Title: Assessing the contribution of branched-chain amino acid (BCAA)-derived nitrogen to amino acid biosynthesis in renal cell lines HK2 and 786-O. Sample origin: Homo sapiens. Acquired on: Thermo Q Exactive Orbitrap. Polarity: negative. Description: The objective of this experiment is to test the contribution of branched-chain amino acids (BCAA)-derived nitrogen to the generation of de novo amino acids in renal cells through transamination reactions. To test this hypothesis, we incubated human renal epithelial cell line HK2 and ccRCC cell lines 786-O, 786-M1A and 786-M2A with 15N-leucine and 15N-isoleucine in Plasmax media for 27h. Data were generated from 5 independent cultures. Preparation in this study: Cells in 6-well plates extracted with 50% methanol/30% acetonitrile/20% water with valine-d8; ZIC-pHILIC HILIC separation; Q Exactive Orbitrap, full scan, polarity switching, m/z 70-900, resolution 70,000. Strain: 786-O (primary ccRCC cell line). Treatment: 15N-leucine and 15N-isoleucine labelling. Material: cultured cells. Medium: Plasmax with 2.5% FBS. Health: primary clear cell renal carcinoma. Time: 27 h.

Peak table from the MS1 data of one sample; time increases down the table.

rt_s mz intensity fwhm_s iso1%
1306 143.107 1.0e6 8 -
1306 116.928 5.6e5 21 -
1307 205.159 3.2e5 25 16
1309 84.009 4.8e5 10 -
1310 143.107 9.8e5 9 -
1317 144.975 5.3e5 12 -
1319 80.012 1.8e5 47 -
1320 84.009 4.8e5 16 -
1323 143.107 9.9e5 8 -
1328 143.107 9.8e5 5 -
1328 121.029 5.5e5 15 -
1331 138.019 4.3e5 9 -
1332 121.029 5.6e5 7 -
1333 118.918 1.2e5 12 -
1336 94.993 4.8e5 8 -
1337 84.009 4.8e5 13 -
1338 143.107 1.0e6 10 -
1338 80.917 2.0e5 16 -
1340 121.029 6.0e5 5 -
1340 94.993 4.4e5 11 -
1343 76.970 1.6e5 21 -
1345 84.009 4.9e5 8 -
1349 84.009 5.3e5 9 -
1349 76.970 1.5e5 13 -
1350 80.917 1.7e5 27 -
1352 138.019 4.7e5 38 -
1352 114.936 2.1e5 88 -
1357 145.123 1.9e5 83 12
1358 116.928 6.7e5 42 -
1358 144.975 5.1e5 43 -
1358 118.918 8.8e4 8 -
1363 123.902 7.5e5 164 -
1363 121.029 6.0e5 21 -
1365 344.877 9.5e4 144 -
1371 114.936 2.0e5 21 -
1371 76.970 1.6e5 31 -
1372 84.009 5.3e5 21 -
1374 146.966 6.6e5 8 -
1375 121.029 5.9e5 13 -
1381 94.993 2.6e5 27 -
1383 146.966 6.5e5 15 -
1387 121.029 6.0e5 14 -
1388 107.934 6.2e5 157 -
1388 95.980 2.5e5 106 -
1388 80.917 1.6e5 37 -
1389 84.009 5.2e5 19 -
1390 121.029 5.5e5 4 -
1394 121.029 5.8e5 9 -
1395 85.029 2.5e5 317 -
1397 129.092 5.5e5 131 -
1397 138.019 4.8e5 32 -
1401 146.966 6.5e5 15 -
1401 94.993 2.3e5 12 -
1401 80.012 1.9e5 109 -
1402 84.009 4.7e5 8 -
1406 138.019 4.4e5 5 -
1410 76.970 1.6e5 8 -
1411 143.107 1.0e6 14 -
1415 84.009 4.9e5 21 -
1415 138.019 4.4e5 9 -
1421 94.993 1.9e5 14 -
1423 146.966 6.9e5 70 -
1430 84.009 5.0e5 17 -
1430 76.970 1.6e5 10 -
1434 94.993 1.5e5 7 -
1439 143.107 9.9e5 6 -
1439 94.993 1.5e5 26 -
1441 84.009 4.6e5 6 -
1441 114.936 2.6e5 61 -
1444 76.970 1.5e5 10 -
1447 123.902 7.0e5 38 -
1447 84.009 4.9e5 8 -
1447 95.980 2.1e5 10 -
1448 129.092 4.9e5 7 -
1450 121.029 5.8e5 27 -
1452 143.107 1.0e6 8 -
1454 80.917 1.3e5 13 -
1456 95.980 2.3e5 28 -
1459 76.970 1.5e5 13 -
1464 76.970 1.4e5 5 -
1465 84.009 4.4e5 8 -
1466 143.107 1.0e6 12 -
1468 114.936 2.2e5 21 -
1468 76.970 1.5e5 9 -
1470 84.009 4.3e5 10 -
1474 93.001 1.7e5 21 -
1477 121.029 5.7e5 22 -
1481 84.009 4.6e5 13 -
1481 76.970 1.5e5 8 -
1482 114.936 2.2e5 23 -
1490 143.107 1.0e6 6 -
1491 121.029 5.6e5 15 -
1491 76.970 1.6e5 17 -
1495 84.009 4.7e5 7 -
